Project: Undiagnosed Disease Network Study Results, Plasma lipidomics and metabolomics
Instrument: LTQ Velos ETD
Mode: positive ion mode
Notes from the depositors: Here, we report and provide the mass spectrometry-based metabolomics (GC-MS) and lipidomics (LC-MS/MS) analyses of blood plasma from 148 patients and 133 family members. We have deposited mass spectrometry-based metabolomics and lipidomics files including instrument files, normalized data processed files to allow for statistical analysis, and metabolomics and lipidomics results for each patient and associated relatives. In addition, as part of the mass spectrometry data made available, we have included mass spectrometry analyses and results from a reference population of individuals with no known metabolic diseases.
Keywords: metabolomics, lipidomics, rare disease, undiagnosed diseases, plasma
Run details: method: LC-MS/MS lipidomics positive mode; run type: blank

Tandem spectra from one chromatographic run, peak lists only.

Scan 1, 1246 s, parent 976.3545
mz_values: [891.3833,958.4066,916.0879,902.7178,933.2762,929.5081,956.0911,916.8698,918.8960,932.2665,967.7231,944.0215,918.2366,959.2018,912.1093,757.8516,788.7911,700.8570]
intensity_values: [100,81,47,39,28,28,27,25,24,23,19,19,18,17,16,16,15,15]

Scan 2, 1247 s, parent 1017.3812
mz_values: [999.4349,932.2108,881.4146,959.3910,1000.4710,998.6057,809.4305,957.5770,956.3907,932.8809,981.8010,719.5231,371.1183,545.4339,829.5043,553.2766,970.7573,954.2126]
intensity_values: [100,53,39,31,26,25,21,18,18,18,17,17,17,14,13,13,13,13]

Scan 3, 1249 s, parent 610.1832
mz_values: [355.0700,221.0844,285.0098,281.0513,400.9845,149.0449,299.0618,415.0370,266.9991,239.0952,147.0657,418.9952,344.9765,326.9658,489.0563,167.0554,225.0426,339.0385]
intensity_values: [100,32,20,20,15,15,12,11,10,9,4,4,3,3,2,2,2,1]

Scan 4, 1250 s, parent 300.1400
mz_values: [283.0275,281.8319,254.1799,263.9925,242.0686,199.0771,139.9753,265.2679,123.1138,171.0053,260.0097,100.0491,291.1802,258.1797,285.0852,197.0031,226.0010,194.0636]
intensity_values: [100,27,20,13,12,9,9,6,6,5,5,5,5,4,4,3,3,3]

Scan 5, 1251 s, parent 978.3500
mz_values: [893.2641,960.0426,917.8972,960.8885,915.9468,805.2946,957.0537,935.0263,894.1169,735.5198,919.9722,283.2888,865.5178,942.8706,309.2928,969.6302,705.5148,533.3497]
intensity_values: [100,33,24,24,22,21,18,17,16,14,14,14,14,14,13,13,12,12]

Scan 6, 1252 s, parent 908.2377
mz_values: [355.0701,281.0512,341.0176,285.0099,299.0619,359.0287,223.0637,225.0429,266.9993,149.0448,429.0882,207.0332,371.1017,147.0652,415.0367,221.0851,297.0820,283.2614]
intensity_values: [100,45,39,34,32,31,21,18,16,10,9,5,5,4,4,3,2,2]

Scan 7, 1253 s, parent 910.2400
mz_values: [355.0694,357.0670,356.0704,281.0512,285.0094,299.0605,341.0179,225.0438,359.0289,266.9977,223.0637,283.0492,149.0446,343.0158,342.0200,360.0277,287.0087,282.0496]
intensity_values: [100,50,47,46,38,32,27,26,24,22,22,17,16,15,14,14,11,9]

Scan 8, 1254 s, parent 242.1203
mz_values: [224.1212,182.0452,225.0526,206.2041,183.0409,207.0822,200.0368,242.1204,212.9987,169.0281,123.9022,165.1263,223.1962,106.0527,199.2548,179.1247,225.7679,81.0868]
intensity_values: [100,76,35,27,20,19,16,11,10,9,8,8,8,7,7,6,6,6]

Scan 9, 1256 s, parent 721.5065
mz_values: [703.5327,661.3839,704.5885,662.9688,636.4107,637.2155,702.5002,585.2950,685.7054,712.2471,665.5248,643.5420,658.4218,635.5876,605.4318,600.3495,531.4734,371.1642]
intensity_values: [100,90,83,43,35,25,24,22,21,20,20,17,13,12,12,11,11,10]

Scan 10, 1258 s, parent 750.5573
mz_values: [663.4068,732.6649,715.6371,733.6096,665.0098,692.5212,691.5871,690.4604,687.5079,689.5580,607.3582,731.4482,686.5992,705.6678,714.4167,614.0190,441.2491,706.8172]
intensity_values: [100,20,13,12,12,11,9,8,7,7,6,5,5,5,5,5,5,4]

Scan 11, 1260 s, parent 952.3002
mz_values: [429.0532,889.0222,355.0491,341.0066,503.0316,445.0645,371.0095,519.1539,281.1802,266.9566,887.8140,651.2137,577.0521,887.1218,358.9276,284.9951,872.9499,269.1506]
intensity_values: [100,54,43,18,12,11,10,8,7,6,4,4,4,3,3,3,2,2]

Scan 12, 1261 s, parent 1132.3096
mz_values: [428.9681,355.0271,341.0205,281.0087,503.0179,653.0174,1095.0933,371.0734,445.0349,415.0487,1097.0459,266.9511,1096.3315,324.8886,637.0274,727.1740,1094.1786,1047.3771]
intensity_values: [100,89,29,29,27,21,17,17,13,12,11,11,10,9,9,8,8,7]

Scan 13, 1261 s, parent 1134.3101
mz_values: [429.0711,355.0621,430.9969,429.9933,1099.1272,356.0428,357.0763,1096.3733,503.1464,341.0818,341.9615,281.0931,504.0349,428.3896,370.9923,729.1220,266.9841,342.9731]
intensity_values: [100,97,69,55,38,37,36,28,26,25,22,22,19,16,15,15,14,14]

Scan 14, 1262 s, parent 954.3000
mz_values: [891.1268,429.0449,431.1420,355.0602,430.0582,357.0323,356.0911,889.8012,445.2028,371.1782,447.1232,653.0906,504.0930,445.9744,503.0911,343.0603,340.9826,505.0286]
intensity_values: [100,66,60,40,38,27,18,16,10,10,10,8,8,8,7,7,7,6]

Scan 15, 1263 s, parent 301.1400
mz_values: [240.2345,283.1723,245.0254,241.0857,255.0124,171.0709,122.9608,273.2724,243.1596,213.0538,185.0822,120.0737,197.1039,259.2494,111.1376,226.9323,284.1561,216.0522]
intensity_values: [100,42,22,21,20,17,15,14,13,11,7,7,6,6,5,5,5,5]

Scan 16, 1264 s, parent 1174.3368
mz_values: [1090.3181,870.6105,856.7612,1048.4513,1139.8384,1157.9546,1079.7157,1110.7683,1055.3652,1157.0897,745.3284,549.7529,919.5292,1131.9655,1061.4374,1012.2492,807.7392,1114.8831]
intensity_values: [100,71,65,62,59,58,50,48,41,39,36,36,35,34,33,30,22,21]

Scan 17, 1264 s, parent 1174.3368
mz_values: [1156.4678,1155.8115,1113.7324,754.5366,1089.4067,730.7162,1115.3116,855.0976,550.0160,1111.8363,1116.8109,1130.8105,517.4446,885.8531,891.9742,921.7078,1056.1527,1139.3105]
intensity_values: [100,96,85,69,52,45,40,36,36,35,31,29,29,28,28,28,26,26]

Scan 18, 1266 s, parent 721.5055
mz_values: [703.2612,704.5362,269.1381,661.4658,636.4752,643.5914,687.3264,685.6418,662.3002,496.9439,283.2683,634.7562,521.7120,477.4058,675.6415,663.3826,446.2806,607.6331]
intensity_values: [100,75,53,46,44,35,27,27,27,24,24,24,24,23,22,22,21,21]

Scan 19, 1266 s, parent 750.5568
mz_values: [663.2186,687.2697,690.3757,732.5970,715.4705,665.8035,665.1027,685.2463,607.4338,692.3510,240.9213,674.4113,336.8855,680.4960,689.3230,631.6523,558.4295,676.7181]
intensity_values: [100,19,17,14,13,12,12,9,8,7,7,6,6,6,5,5,5,5]

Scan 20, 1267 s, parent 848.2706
mz_values: [355.0700,341.0176,285.0099,281.0515,359.0289,299.0612,266.9989,223.0646,429.0890,225.0435,149.0448,371.1058,207.0340,723.4308,96.9209,297.0827,153.0678,564.3577]
intensity_values: [100,40,31,27,23,21,14,11,10,10,8,4,3,3,3,2,2,2]

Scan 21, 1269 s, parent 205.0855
mz_values: [205.0859,163.1103,104.0703,104.8499,105.0735,138.0645,121.1247,120.1342,115.8768]
intensity_values: [100,12,12,9,8,7,7,7,5]

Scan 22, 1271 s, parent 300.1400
mz_values: [282.9683,258.7231,183.0859,222.2392,240.0167,212.1866,236.1810,168.1608,201.0415,217.2456,194.9702,241.1053,107.9511,214.9211,200.0865,114.0934,177.1196,245.7883]
intensity_values: [100,13,9,8,7,6,6,6,6,5,5,4,4,4,3,3,2,2]

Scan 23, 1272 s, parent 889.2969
mz_values: [870.6180,871.6214,371.1655,302.0337,878.2503,400.8152,492.6698,119.1182,867.1099,431.0290,481.8814,384.7643,390.3842,407.6894,460.7761,155.8229,147.1038,134.8855]
intensity_values: [100,48,32,19,18,17,17,16,16,15,15,15,15,15,15,14,14,14]

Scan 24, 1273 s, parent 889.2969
mz_values: [870.6008,871.6120,829.5336,804.0601,828.7314,771.7977,830.8505,814.8120,827.8098,685.4534,713.3195,857.9255,759.6028,718.7795,804.7189,831.7693,796.3320,731.6739]
intensity_values: [100,80,18,18,17,14,13,12,11,11,9,9,9,8,8,8,7,7]

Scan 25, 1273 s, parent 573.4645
mz_values: [554.3509,555.3527,284.0597,123.0415,556.3469]
intensity_values: [100,58,32,23,21]

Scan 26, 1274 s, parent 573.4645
mz_values: [555.4246,556.4169,513.3095,554.4058,295.1821,488.0691,515.4116,564.2570,499.2268,565.0070,443.2406,357.0936,488.8680,311.1166,537.0845,527.3325,538.2816,459.4015]
intensity_values: [100,74,42,36,25,25,24,19,16,15,14,14,14,13,13,11,11,11]

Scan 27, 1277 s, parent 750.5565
mz_values: [663.3425,692.2916,732.6319,665.4634,664.6526,690.0562,715.4138,538.3828,733.4310,704.1013,690.7308,687.3741,731.7304,607.3446,626.6694,666.2501,630.6600,652.5201]
intensity_values: [100,68,61,49,44,43,41,35,29,29,27,16,15,13,12,11,10,10]

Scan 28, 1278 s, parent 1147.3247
mz_values: [1112.6016,429.0486,1113.3760,1063.0426,355.1539,934.7195,446.2950,298.0120,356.0670,445.1575,1085.4951,1097.1727,502.9491,372.1412,961.0551,1100.2435,430.9992,341.0194]
intensity_values: [100,70,60,23,21,20,19,19,17,17,16,15,14,14,14,14,13,12]

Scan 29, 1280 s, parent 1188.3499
mz_values: [837.2792,1154.6267,1088.6086,939.6976,1104.5732,1043.1130,1131.8014,811.6651,1171.7809,499.2341,1103.7438,637.5085,781.7382,814.9355,745.1247,910.7755,685.3757,533.1981]
intensity_values: [100,88,80,80,68,67,63,59,58,58,57,56,51,46,46,43,40,39]

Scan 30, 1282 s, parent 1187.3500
mz_values: [1166.3490,353.1201,962.9960,1060.8262,650.0260]
intensity_values: [100,81,45,15,9]

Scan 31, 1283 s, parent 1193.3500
mz_values: [1174.4060,1107.5928,1150.1841,1073.7778,904.0130,564.2841,1176.0179,1156.8336,812.6429,525.2023,894.6276,1133.6117,1045.4589,1050.4155,1077.5068,1147.7501,1149.0747,787.4985]
intensity_values: [100,67,58,52,50,45,44,39,36,30,23,21,20,15,15,12,12,11]

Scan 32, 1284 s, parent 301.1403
mz_values: [265.2664,259.2668,245.1501,186.9801,269.2099,283.1677,158.8469,241.1919,169.9513,227.0928,113.9313,284.0199,197.0148,216.8748,164.9378,153.0916,260.1185,205.9596]
intensity_values: [100,90,85,83,68,65,53,50,48,45,41,37,29,21,21,19,19,17]

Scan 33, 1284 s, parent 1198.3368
mz_values: [600.9955,1114.0712,1121.5854,691.8799,1181.6420,1037.8350,625.5212,321.1200,1180.9680,1096.8077,1063.5425,858.8632,886.8827,909.1300,865.3631,1140.8113,1139.7935,597.8534]
intensity_values: [100,84,75,66,65,59,54,53,52,47,46,44,43,42,38,38,36,31]

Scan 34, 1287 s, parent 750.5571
mz_values: [663.3630,732.5078,733.5646,690.5599,692.5018,715.2582,741.5761,731.5417,713.9158,665.3040,720.3978,672.6335,614.1168,649.2978,664.5665,589.4833,649.9965,323.1635]
intensity_values: [100,61,58,28,26,25,23,21,21,20,19,16,15,13,12,11,10,9]

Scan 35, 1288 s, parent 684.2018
mz_values: [341.0177,359.0286,355.0700,221.0844,429.0885,149.0449,225.0429,281.0512,400.9844,285.0098,239.0951,299.0618,266.9990,207.0323,147.0656,475.0033,223.0638,418.9952]
intensity_values: [100,69,67,46,42,27,26,19,17,16,13,13,9,9,8,8,7,5]

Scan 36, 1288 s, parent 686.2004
mz_values: [343.0153,341.0175,221.0842,361.0258,357.0674,359.0285,355.0699,342.0181,149.0447,431.0865,225.0429,360.0289,356.0704,429.0880,223.0795,430.0890,281.0510,402.9821]
intensity_values: [100,97,72,69,67,65,62,55,54,53,45,38,38,27,24,23,22,22]

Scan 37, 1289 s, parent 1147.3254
mz_values: [1113.2611,355.1324,430.2946,505.0874,651.2078,341.0552,1103.8707,429.1513,431.0822,326.0961,1131.0627,1096.8271,283.2711,503.4276,356.2370,371.1682,1110.2599,252.0391]
intensity_values: [100,47,35,32,26,20,20,18,16,11,10,10,8,7,7,6,5,5]

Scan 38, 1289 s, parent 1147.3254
mz_values: [1112.2566,356.1168,1096.2339,429.1839,355.1153,281.0263,429.9576,1111.4321,1128.9000,342.1519,503.3252,341.3714,947.0789,1109.9285,578.2468,872.9225,268.1418,371.1212]
intensity_values: [100,60,42,35,32,32,32,27,21,20,20,15,14,14,13,13,11,11]

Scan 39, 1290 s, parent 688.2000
mz_values: [343.0149,361.0255,357.0674,221.0842,149.0448,344.0155,345.0127,342.0176,223.0800,431.0863,341.0173,433.0852,362.0266,359.0610,358.0678,363.0244,360.0290,355.0695]
intensity_values: [100,69,68,49,43,40,36,34,34,33,32,31,29,29,28,28,24,23]

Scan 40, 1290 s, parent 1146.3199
mz_values: [1111.0823,429.0291,355.0308,811.7516,577.3038,746.4258,267.0873,324.9922,973.5344,1103.6566,369.0045,956.7494,296.7638,445.1498,281.0270,1085.6985,421.3044,341.0982]
intensity_values: [100,68,39,30,24,21,17,15,15,13,12,12,12,12,11,11,10,7]

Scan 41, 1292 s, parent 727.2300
mz_values: [674.4244,693.3859,548.3911,667.3409,469.2674,698.3311,710.7012,415.0129,681.2627,543.5616,293.1908,313.9974,297.0768,271.0130,615.3442,585.2806,379.0407,567.1077]
intensity_values: [100,81,60,56,49,48,48,40,36,36,32,31,28,25,24,23,22,22]

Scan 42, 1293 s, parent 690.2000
mz_values: [345.0135,343.0152,363.0237,359.0652,344.0156,361.0267,357.0674,223.0809,362.0263,433.0845,149.0447,358.0676,221.0844,151.0418,227.0394,346.0143,364.0237,342.0176]
intensity_values: [100,93,81,78,71,62,61,54,52,50,49,47,42,37,31,28,27,27]

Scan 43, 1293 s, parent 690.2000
mz_values: [433.0379,435.0266,434.0417,432.0807,431.0963,359.0528,344.9710,357.0489,357.9995,343.0836,360.0090,344.0219,430.0529,361.0364,356.0897,449.1522,346.0045,347.0844]
intensity_values: [100,52,43,42,41,17,15,13,11,9,7,6,5,5,4,4,3,3]

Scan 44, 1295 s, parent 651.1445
mz_values: [489.0875,355.0418,565.8761,633.5049,595.2845,563.2383,634.4780,221.2784,632.5684,591.3957,429.0929,593.2610,521.3478,621.0648,295.0454,514.8947,476.5529,616.4831]
intensity_values: [100,87,85,80,64,52,49,49,44,31,29,28,26,23,21,21,21,20]

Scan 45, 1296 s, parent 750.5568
mz_values: [663.5293,715.6465,690.6321,733.4993,732.7333,731.9541,664.9678,692.5776,741.3867,706.6337,686.5894,687.5432,666.2497,714.7373,668.5121,649.9422,652.7352,691.5933]
intensity_values: [100,60,57,51,45,42,38,36,32,24,21,20,18,17,17,16,15,14]

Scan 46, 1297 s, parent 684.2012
mz_values: [341.0177,355.0700,359.0287,221.0844,429.0886,149.0448,225.0428,281.0512,285.0096,400.9844,239.0952,299.0616,207.0323,266.9989,147.0656,475.0033,223.0635,418.9959]
intensity_values: [100,65,65,43,40,26,26,19,16,16,13,11,9,9,9,8,6,4]

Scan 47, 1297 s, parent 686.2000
mz_values: [343.0154,341.0176,361.0260,357.0675,359.0286,221.0843,355.0697,149.0447,431.0862,342.0179,225.0431,356.0702,360.0283,429.0874,285.0094,223.0796,239.0947,281.0510]
intensity_values: [100,92,66,61,60,60,59,54,47,46,40,39,37,23,21,21,20,19]

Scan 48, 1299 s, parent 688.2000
mz_values: [343.0153,357.0672,361.0253,149.0447,345.0134,221.0841,344.0167,431.0854,342.0178,223.0802,359.0616,360.0284,433.0857,341.0168,358.0672,225.0438,363.0240,362.0249]
intensity_values: [100,78,67,45,42,41,37,35,33,32,31,29,29,28,26,26,26,25]

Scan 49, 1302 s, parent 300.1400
mz_values: [283.1910,240.2159,282.2284,258.1644,269.3276,254.2014,170.1738,205.1557,140.8710,200.1105,156.0299,241.1222,211.0738,220.1757,284.2376,206.0788,185.0477,150.0132]
intensity_values: [100,46,36,10,8,7,7,6,5,5,5,5,4,4,3,3,3,3]

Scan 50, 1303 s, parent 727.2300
mz_values: [709.6572,710.6542,708.7431,642.0453,691.4821,667.7465,665.6452,698.5217,669.6379,681.7139,685.4778,668.8998,643.1498,569.5638,664.2042,281.2830,666.4869,697.4948]
intensity_values: [100,35,31,28,24,22,19,17,16,14,13,11,11,10,9,9,9,8]

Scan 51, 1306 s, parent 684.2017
mz_values: [341.0177,359.0286,355.0701,221.0844,429.0885,149.0449,225.0430,281.0513,285.0097,400.9844,239.0950,299.0617,266.9989,207.0324,147.0656,475.0034,223.0639,418.9954]
intensity_values: [100,70,69,47,43,31,26,20,17,16,14,13,10,10,9,8,7,6]

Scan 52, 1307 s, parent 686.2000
mz_values: [343.0154,341.0174,357.0675,361.0262,355.0698,359.0286,221.0844,431.0868,149.0450,342.0181,225.0433,356.0706,360.0298,429.0898,281.0516,223.0799,430.0898,285.0104]
intensity_values: [100,99,77,72,68,68,66,61,53,52,37,36,35,28,25,24,22,22]

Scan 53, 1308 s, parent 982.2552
mz_values: [355.0700,341.0179,281.0511,285.0100,299.0607,359.0289,266.9994,429.0883,149.0448,223.0631,150.0486,546.7758,459.3620,610.4279,682.1134,401.7097,454.8790,815.2524]
intensity_values: [100,37,35,34,32,32,15,12,11,10,8,8,7,7,7,7,7,6]

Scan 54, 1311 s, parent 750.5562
mz_values: [733.4550,732.5479,663.4866,692.4323,687.2241,715.5969,665.1169,690.5434,714.4238,687.9708,731.6845,722.5670,703.9830,689.6685,652.7422,629.4866,614.0977,665.8693]
intensity_values: [100,86,83,57,50,40,39,39,38,31,26,26,25,24,24,23,21,21]

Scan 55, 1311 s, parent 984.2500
mz_values: [371.0823,354.9536,445.1025,373.0611,280.9867,341.0093,357.0157,429.0433,372.0692,446.0753,965.6844,356.0157,430.0987,938.6191,446.9862,282.9949,431.0312,342.0110]
intensity_values: [100,95,81,77,67,61,60,58,56,44,39,37,34,33,32,28,28,27]

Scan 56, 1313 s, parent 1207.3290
mz_values: [1172.9791,1123.1782,429.1546,355.3318,430.1259,1190.8099,1123.9419,944.4449,1178.8325,282.2597,713.0640,1166.2595,505.2500,489.2508,809.9191,638.8821,340.9966,564.0522]
intensity_values: [100,66,52,46,44,43,37,37,35,35,31,31,31,30,29,29,29,27]

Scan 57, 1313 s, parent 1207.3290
mz_values: [355.0918,325.0302,1189.0121,281.1066,1172.2491,371.1262,712.1738,549.0665,475.0483,1154.7158,1164.2048,1077.7783,488.9916,1139.2091,502.7822,1171.6002,1071.4186,445.0613]
intensity_values: [100,68,62,55,51,41,41,34,34,34,34,33,31,31,30,30,29,29]

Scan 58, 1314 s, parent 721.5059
mz_values: [661.2817,703.6003,636.3167,704.6288,685.7251,663.4104,686.6144,662.1544,702.7438,675.5996,591.1216,694.5534,647.3613,585.2094,419.3109,658.1705,665.4376,633.3691]
intensity_values: [100,84,50,27,22,21,19,19,16,15,14,13,13,11,10,10,10,10]

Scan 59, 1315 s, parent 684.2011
mz_values: [341.0176,359.0286,355.0700,221.0844,429.0885,149.0449,225.0429,281.0511,400.9843,285.0100,239.0950,299.0617,207.0323,147.0656,266.9987,475.0028,223.0636,418.9941]
intensity_values: [100,71,66,44,40,28,25,18,17,16,13,12,11,9,8,8,6,4]

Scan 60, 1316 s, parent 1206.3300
mz_values: [1188.4314,429.0341,1121.6030,563.0753,325.0654,727.0664,1171.2430,488.9999,1174.7075,414.9590,355.0179,1160.3286,1148.8718,401.1186,266.8145,715.5502,280.9193,1162.4038]
intensity_values: [100,90,82,75,60,51,48,45,41,41,40,39,39,39,36,34,33,32]

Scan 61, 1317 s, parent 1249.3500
mz_values: [1161.2294,547.4884,1164.5142,1189.5782,1190.3073,1230.8206,1155.8889,1213.5613,976.0342,1027.8884,865.5811,1042.9698,915.9703,1168.0847,1214.3915,1232.4591,1246.1642,835.8756]
intensity_values: [100,92,83,77,74,69,54,53,51,48,44,43,43,42,41,38,37,35]

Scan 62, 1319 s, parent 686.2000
mz_values: [431.0867,357.0674,341.0176,343.0156,355.0703,221.0844,361.0258,359.0290,429.0890,342.0183,149.0448,430.0893,356.0713,225.0428,360.0286,239.0946,223.0790,281.0510]
intensity_values: [100,73,69,69,63,54,50,41,39,36,32,32,31,27,26,14,14,14]

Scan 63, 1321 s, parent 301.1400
mz_values: [301.1383,259.1054,257.2908,283.2432,171.0392,211.1613,91.1107,245.1870,97.0884,189.1150,204.9867,143.0518,173.1826,243.0139,214.1794,213.2114,163.9270,260.2149]
intensity_values: [100,15,10,10,9,7,7,6,5,4,4,4,4,4,3,3,3,3]

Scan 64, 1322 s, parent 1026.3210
mz_values: [429.0320,503.0486,1008.8633,430.0798,504.0283,1009.8810,964.4910,967.9749,355.0631,963.7021,342.0760,356.1362,967.0561,953.9388,1004.9163,300.2560,282.0970,908.0878]
intensity_values: [100,55,51,48,48,47,42,39,37,35,28,24,24,18,18,17,17,17]

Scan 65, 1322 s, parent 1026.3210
mz_values: [429.0165,502.9304,1008.9305,963.2805,354.9642,1007.9831,281.0329,371.0924,340.8957,962.6235,941.5009,965.7841,965.0816,938.7769,369.2161,961.7227,691.1818,283.1366]
intensity_values: [100,75,64,40,37,34,25,22,21,21,20,17,15,15,14,12,11,10]

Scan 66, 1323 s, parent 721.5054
mz_values: [661.3930,703.5942,636.3461,704.4575,702.7933,685.7975,694.6252,663.4935,685.1516,591.3401,675.6711,687.4714,373.1803,712.7408,637.1682,459.2799,667.6310,531.2958]
intensity_values: [100,91,60,43,36,31,22,21,17,16,13,13,13,13,12,12,11,11]

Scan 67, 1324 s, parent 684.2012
mz_values: [341.0176,359.0285,355.0700,221.0844,429.0883,149.0448,225.0429,281.0512,400.9843,285.0097,239.0950,299.0618,475.0035,147.0656,266.9989,207.0321,223.0636,418.9949]
intensity_values: [100,68,67,48,42,29,27,20,18,17,14,13,10,10,10,10,7,5]

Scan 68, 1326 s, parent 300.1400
mz_values: [283.2146,300.1418,282.1647,152.0305,264.1636,240.2085,265.0665,207.0881,258.1462,242.0033,266.0755,245.2585,167.0270,168.0638,229.0320,114.0763,198.0323,180.0253]
intensity_values: [100,89,79,30,27,20,15,11,11,10,10,10,8,8,8,7,7,7]

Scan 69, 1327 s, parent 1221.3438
mz_values: [1186.9525,428.9948,503.0168,430.1315,357.0056,356.1417,341.9471,432.1524,431.3064,1204.6656,1170.6439,1109.8988,578.3212,830.7083,375.3268,505.1444,1033.9390,1185.3060]
intensity_values: [100,20,19,12,11,11,10,8,7,7,6,5,5,5,4,4,4,4]

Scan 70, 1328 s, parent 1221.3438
mz_values: [1186.1567,429.0383,1185.3978,430.0894,340.9983,355.0646,1184.3622,504.0492,1155.9713,1203.0681,503.0666,948.0928,324.9308,356.1184,963.6251,1169.4202,1188.9612,281.0081]
intensity_values: [100,75,56,30,30,28,16,15,15,13,13,10,10,10,8,8,8,8]

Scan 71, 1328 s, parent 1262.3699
mz_values: [1244.8492,1205.4423,1041.3500,1246.0271,1226.9484,1178.8772,1200.9550,1219.0162,1179.8672,1206.0988,1206.9459,1147.0250,742.4993,1093.1365,1202.7332,1099.1108,477.5799,1131.5641]
intensity_values: [100,99,73,58,55,46,37,36,31,31,30,29,28,28,28,27,26,22]

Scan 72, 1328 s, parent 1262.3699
mz_values: [1244.3630,1198.8430,1058.3890,1193.1726,1177.4977,690.7644,782.6324,1204.0170,783.7887,1197.8301,1235.8055,1130.0576,324.0085,739.5406,355.9706,833.7152,1172.3333,1092.6680]
intensity_values: [100,96,62,50,48,41,40,37,35,35,32,27,26,21,19,17,15,13]

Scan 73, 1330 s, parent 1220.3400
mz_values: [1185.1804,429.1604,503.1719,355.0021,371.1141,341.0202,281.1404,445.1225,1183.9103,325.0238,295.0515,641.3596,1176.9176,265.1136,1157.8655,296.2467,1127.9033,1180.5477]
intensity_values: [100,45,35,30,21,21,17,12,12,10,8,7,7,7,6,6,5,5]

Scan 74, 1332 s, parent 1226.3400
mz_values: [1191.0946]
intensity_values: [100]
